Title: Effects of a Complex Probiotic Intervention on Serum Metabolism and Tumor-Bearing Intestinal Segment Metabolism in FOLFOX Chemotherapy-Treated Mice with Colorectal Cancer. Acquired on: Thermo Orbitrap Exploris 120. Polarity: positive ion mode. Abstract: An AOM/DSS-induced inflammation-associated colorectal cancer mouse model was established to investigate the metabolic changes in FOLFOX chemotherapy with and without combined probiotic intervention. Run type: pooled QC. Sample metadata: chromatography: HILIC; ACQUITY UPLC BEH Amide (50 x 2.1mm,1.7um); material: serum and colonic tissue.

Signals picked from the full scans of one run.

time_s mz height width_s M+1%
215 188.082 1.5e5 15 -
215 98.071 1.3e5 15 -
215 429.210 1.1e5 15 -
215 129.102 1.1e5 16 -
215 84.081 1.1e5 15 -
215 114.077 1.1e5 12 -
215 81.045 9.8e4 16 -
215 87.055 9.7e4 15 -
215 155.045 9.1e4 13 -
215 103.050 8.4e4 12 -
216 117.066 1.1e6 6 -
216 74.096 8.3e5 16 -
216 122.076 5.7e5 6 -
216 215.139 1.4e5 4 -
216 194.102 1.1e5 4 -
216 246.134 1.0e5 15 -
216 184.108 6.8e4 8 -
216 198.113 6.7e4 5 -
216 151.062 6.5e4 15 -
217 217.130 3.5e6 3 8
217 263.077 3.1e6 3 7
217 112.087 2.8e6 8 6
217 160.108 9.4e5 3 -
217 279.051 6.4e5 3 -
217 204.003 2.6e5 3 -
217 170.025 2.6e5 3 -
217 88.022 2.6e5 5 -
217 224.068 2.1e5 3 -
217 120.011 2.0e5 3 -
217 276.126 1.8e5 2 -
217 102.066 1.5e5 12 -
217 128.082 1.5e5 13 -
217 74.006 1.1e5 3 -
217 185.999 1.0e5 3 -
217 96.056 9.1e4 14 -
217 164.029 8.0e4 15 -
217 165.066 6.9e4 13 -
217 330.191 3.1e6 3 17
217 104.071 1.4e6 4 -
217 87.044 4.1e5 3 -
217 86.060 3.6e5 4 -
217 95.060 3.5e5 8 -
217 358.186 1.4e5 2 -
217 158.013 1.3e5 15 -
217 214.112 1.2e5 11 -
217 276.196 1.1e5 12 -
217 125.107 7.7e4 14 -
217 316.188 7.5e4 12 -
218 93.082 2.9e6 3 -
218 92.098 2.4e6 3 -
218 109.102 1.7e5 3 -
218 73.059 1.4e5 3 -
218 139.062 1.1e5 14 -
218 157.083 8.6e4 13 -
218 202.071 7.5e4 5 -
219 241.155 2.6e6 4 12
219 174.087 9.7e5 8 8
219 166.053 6.3e5 8 -
219 276.155 5.6e5 3 -
219 231.170 5.6e5 3 -
219 203.114 5.4e5 5 -
219 659.336 3.2e5 3 -
219 278.076 3.1e5 11 -
219 216.134 2.3e5 5 -
219 145.109 2.2e5 12 -
219 314.160 2.1e5 4 -
219 189.123 2.0e5 3 -
219 157.061 1.4e5 13 -
219 141.077 1.2e5 15 -
219 217.154 1.2e5 3 -
219 76.039 9.7e4 10 -
219 136.062 6.5e4 13 -
220 283.083 2.1e6 3 9
220 120.066 1.5e6 12 5
220 244.075 1.1e6 3 -
220 220.106 7.0e5 3 -
220 261.101 5.7e5 3 -
220 317.179 4.6e5 4 -
220 299.057 4.3e5 3 -
220 281.150 3.5e5 4 -
220 184.133 2.3e5 5 -
220 132.113 2.2e5 5 -
220 236.080 2.0e5 3 -
220 115.087 1.9e5 6 -
220 295.025 9.5e4 5 -
220 400.990 7.2e4 5 -
220 145.061 7.2e4 7 -
220 110.071 6.9e4 13 -
220 294.050 6.8e4 10 -
220 275.277 6.8e4 15 -
220 171.076 6.7e4 13 -
221 84.044 2.2e6 4 6
221 253.015 2.5e5 6 -
221 406.132 2.3e5 4 -
221 166.086 1.2e5 12 -
221 318.987 1.2e5 5 -
221 379.008 1.1e5 5 -
221 213.065 9.6e4 13 -
221 137.107 9.1e4 13 -
221 91.050 8.7e4 12 -
221 257.161 8.0e4 6 -
221 159.088 6.6e4 12 -
221 358.979 6.2e4 5 -
221 422.106 6.2e4 8 -
221 297.144 4.0e5 3 -
221 171.113 1.3e5 5 -
221 186.149 1.1e5 3 -
221 298.000 8.1e4 5 -
221 147.064 7.0e4 3 -
222 176.128 2.1e6 3 9
222 191.040 1.7e6 6 -
222 185.032 1.1e6 5 5
222 262.129 6.5e5 3 -
222 151.048 5.7e5 5 -
222 152.032 5.2e5 5 -
222 359.124 4.0e5 5 -
222 148.074 2.9e5 8 -
222 174.149 2.9e5 3 -
222 182.081 2.5e5 3 -
222 188.035 2.2e5 6 -
222 430.162 2.0e5 5 22
222 133.097 1.6e5 5 -
222 213.022 1.5e5 5 -
222 375.098 1.4e5 5 -
222 207.014 1.3e5 5 -
222 172.133 1.3e5 5 -
222 288.087 1.2e5 6 -
222 167.022 1.1e5 5 -
222 273.043 9.9e4 5 -
222 195.123 8.4e4 12 -
222 192.098 7.7e4 8 -
222 203.139 7.6e4 5 -
222 187.108 6.7e4 6 -
222 205.118 6.3e4 4 -
223 316.175 3.1e6 7 -
223 360.202 1.5e6 4 19
223 101.071 6.2e5 7 -
223 359.092 4.7e5 5 -
223 140.002 3.8e5 40 -
223 214.107 3.6e5 6 -
223 190.119 2.6e5 23 -
223 527.144 2.2e5 6 -
223 152.071 1.2e5 15 -
223 444.069 1.1e5 4 -
223 381.073 1.0e5 5 -
223 402.098 8.1e4 5 -
223 272.126 7.5e4 4 -
223 365.105 7.2e4 5 -
223 294.108 6.4e4 3 -
224 104.107 2.2e6 3 -
224 132.102 1.0e6 4 -
224 448.143 3.5e6 5 16
224 298.063 1.6e6 5 -
224 118.086 1.1e6 4 -
224 464.117 3.9e5 5 -
224 101.060 3.2e5 3 -
224 533.122 2.4e5 4 -
224 247.128 1.6e5 6 -
224 98.975 1.1e5 13 -
224 570.458 1.0e5 11 -
225 705.246 2.8e6 3 24
225 622.172 1.9e6 3 17
225 619.195 6.4e5 3 -
225 559.177 5.6e5 3 -
225 98.985 4.4e5 3 -
225 98.982 3.3e5 3 -
225 344.073 3.1e5 4 -
225 161.130 3.1e5 4 -
225 142.035 1.7e5 5 -
225 70.023 1.3e5 3 -
225 102.128 8.3e4 66 -
226 780.282 3.0e6 3 -
226 336.088 2.7e6 3 8
226 361.087 2.6e6 3 -
226 483.187 2.6e6 3 12
226 404.131 2.1e6 3 17
226 384.065 1.9e6 3 -
226 125.000 1.7e6 3 -
226 386.120 1.5e6 4 14
226 530.186 1.2e6 3 -
226 521.181 1.1e6 3 -
226 501.197 1.1e6 3 -
226 261.605 9.4e5 3 -
226 283.110 9.1e5 3 -
226 539.154 8.9e5 3 -
226 403.135 6.0e5 3 -
226 71.072 6.0e5 3 -
226 262.604 5.9e5 3 -
226 240.099 5.8e5 3 -
226 124.997 5.3e5 3 -
226 426.113 4.6e5 4 -
226 86.095 4.5e5 3 -
226 580.185 4.3e5 3 -
226 385.124 4.1e5 3 -
226 86.097 3.6e5 4 -
226 383.069 3.3e5 4 -
226 71.073 2.8e5 3 -
226 368.109 2.5e5 3 -
226 166.063 2.0e5 3 -
226 658.509 1.4e5 6 -
226 205.086 1.3e5 35 -
226 521.143 1.5e6 3 -
226 189.123 1.1e6 3 -
226 432.222 9.9e5 6 16
226 473.143 6.8e5 3 -
226 491.153 5.8e5 3 -
226 420.100 4.9e5 3 -
226 365.069 3.3e5 6 -
226 590.145 3.0e5 3 -
226 440.061 2.8e5 5 -
226 360.124 2.7e5 6 -
226 244.095 2.0e5 5 -
226 318.077 1.8e5 4 -
226 342.113 1.7e5 5 -
226 616.227 1.5e5 4 -
226 685.202 1.3e5 5 -
226 198.974 1.2e5 4 -
226 302.073 1.2e5 4 -
227 266.076 1.1e6 3 -
227 286.151 9.0e5 2 -
227 188.992 6.6e5 3 -
227 400.196 6.3e5 4 -
227 416.117 5.6e5 4 -
227 282.050 5.3e5 4 -
227 225.100 2.5e5 5 -
227 434.128 1.8e5 3 -
227 190.071 1.8e5 2 -
227 217.155 1.6e5 3 -
228 112.087 6.5e5 8 -
228 225.208 5.0e5 52 13
228 258.125 4.1e5 3 -
228 175.108 3.4e5 4 16
228 388.160 2.0e5 2 -
228 203.114 8.1e4 6 -
228 110.108 7.6e4 9 -
228 130.043 7.5e4 4 -
228 457.162 6.9e4 15 -
228 171.077 6.8e4 61 -
228 188.103 6.2e4 4 -
228 169.058 2.3e6 8 6
228 302.160 1.9e6 2 -
228 216.063 1.2e6 3 -
228 334.186 7.2e5 3 -
228 106.050 5.6e5 12 -
228 133.061 5.0e5 14 -
228 238.045 4.8e5 2 -
228 260.027 3.0e5 3 -
228 113.082 2.5e5 18 -
228 176.093 2.4e5 3 -
228 430.162 2.3e5 17 -
228 188.176 1.6e5 40 -
228 198.053 1.5e5 3 -
228 98.071 1.4e5 48 -
228 126.103 1.4e5 18 -
228 95.060 1.1e5 14 -
228 173.103 8.9e4 15 -
228 116.082 8.3e4 10 -
228 85.048 8.2e4 8 -
228 212.101 8.2e4 6 -
228 188.082 8.2e4 9 -
228 92.037 8.0e4 53 -
228 188.035 7.8e4 8 -
228 167.022 7.2e4 7 -
228 253.015 6.8e4 7 -
228 171.089 6.3e4 13 -
229 359.125 4.5e5 18 -
229 172.083 2.4e5 5 -
229 141.077 1.3e5 19 -
229 459.288 1.3e5 5 50
229 477.170 1.2e5 4 -
229 125.082 9.5e4 9 -
229 255.098 8.8e4 11 -
229 215.139 8.6e4 3 -
229 446.136 8.3e4 13 -
229 211.144 7.9e4 5 -
229 130.056 7.2e4 7 -
229 207.014 7.0e4 9 -
229 141.066 6.1e4 98 -
230 332.170 1.4e6 3 17
230 115.087 1.7e5 19 -
230 365.106 1.6e5 5 -
230 96.056 9.9e4 21 -
230 255.065 9.7e4 3 -
230 177.025 7.9e4 14 -
231 159.077 2.5e6 8 7
231 288.144 9.5e5 3 -
231 220.067 3.9e5 7 -
231 113.071 2.0e5 12 -
231 157.083 1.2e5 18 -
231 288.087 1.2e5 18 -
231 388.118 9.6e4 6 -
231 198.124 8.3e4 93 -
231 236.041 7.4e4 10 -
231 177.100 7.0e4 6 -
231 139.062 1.2e5 37 -
231 190.098 8.3e4 20 -
231 189.135 7.3e4 18 -
231 192.098 7.1e4 8 -
233 154.074 3.5e6 4 -
233 214.059 1.4e6 7 6
233 357.213 7.0e5 5 17
233 185.032 5.4e5 9 -
233 102.055 5.0e5 16 -
233 136.064 4.6e5 4 -
233 383.204 3.9e5 6 19
233 418.193 3.7e5 2 -
233 89.055 2.4e5 4 -
233 214.006 1.9e5 5 -
233 375.099 1.9e5 18 -
233 107.065 1.5e5 4 -
233 192.024 1.4e5 5 -
233 220.020 1.4e5 6 -
233 229.129 1.3e5 8 -
233 402.098 9.8e4 17 -
233 382.057 8.7e4 4 -
233 153.071 8.6e4 3 -
233 360.076 8.5e4 4 -
233 155.043 8.2e4 9 -
233 176.116 7.6e4 16 -
233 138.974 7.0e4 10 -
233 388.071 6.6e4 4 -
234 203.139 7.8e5 11 9
234 309.129 2.8e5 5 -
234 290.136 1.9e5 7 -
234 707.420 1.7e5 6 37
234 225.121 1.7e5 11 -
234 331.111 7.7e4 4 -
234 134.081 7.6e4 5 -
235 157.170 6.6e4 15 -
236 156.102 6.6e5 4 -
236 176.067 4.9e5 3 -
236 376.197 1.0e5 3 -
236 91.050 9.3e4 19 -
236 89.107 6.6e4 19 -
236 320.134 7.8e4 3 -
237 184.073 9.9e5 3 -
237 256.095 8.3e5 5 12
237 278.077 5.4e5 4 -
237 294.051 1.7e5 4 -
237 266.160 1.6e5 4 -
237 220.118 1.5e5 4 -
237 429.211 9.4e4 19 -
237 272.172 8.5e4 4 -
238 222.080 4.6e5 2 -
238 129.102 3.0e5 9 -
238 260.172 1.5e5 5 -
239 219.098 3.9e5 5 -
239 162.076 3.0e5 7 -
239 265.116 6.5e4 17 -
240 468.293 2.2e5 4 25
240 245.113 3.0e5 2 -
240 133.097 2.4e5 20 -
240 263.112 2.1e5 3 -
240 121.069 2.0e5 4 -
240 197.140 1.3e5 18 -
240 144.928 1.1e5 19 -
240 212.103 1.1e5 4 -
240 285.094 1.1e5 2 -
240 338.145 8.3e4 4 -
240 289.071 6.4e4 18 -
241 213.124 6.3e5 7 11
241 350.181 5.1e5 3 -
241 314.124 3.3e5 4 -
241 308.091 1.8e5 3 -
241 266.173 1.1e5 19 -
242 246.145 4.3e5 3 -
242 286.140 3.5e5 4 -
242 246.156 2.7e5 4 -
242 189.160 2.7e5 38 -
242 250.178 1.7e5 19 -
242 137.107 1.2e5 20 -
242 107.967 9.5e4 18 -
243 207.098 1.5e5 6 -
244 227.114 9.5e5 4 -
244 249.096 1.7e5 3 -
244 210.088 8.5e4 4 -
244 252.157 6.5e4 19 -
245 122.081 5.5e5 17 -
245 245.125 1.2e5 4 -
245 301.141 1.1e5 19 -
245 157.072 7.3e4 7 -
245 229.119 3.1e6 5 11
245 156.077 1.7e6 16 6
245 174.135 3.5e5 3 -
245 275.135 2.7e5 3 -
245 203.150 1.3e5 21 -
245 174.099 1.3e5 7 -
246 84.044 1.4e6 3 -
246 231.098 2.8e5 3 -
246 177.106 2.4e5 3 -
246 374.145 2.1e5 3 -
246 295.096 2.0e5 5 -
246 303.130 6.3e4 4 -
247 205.082 1.9e6 6 8
247 249.108 2.4e5 9 -
247 332.157 2.3e5 2 -
247 114.055 2.3e5 34 -
247 188.055 1.6e5 5 -
247 87.055 1.3e5 48 -
247 88.039 1.2e5 8 -
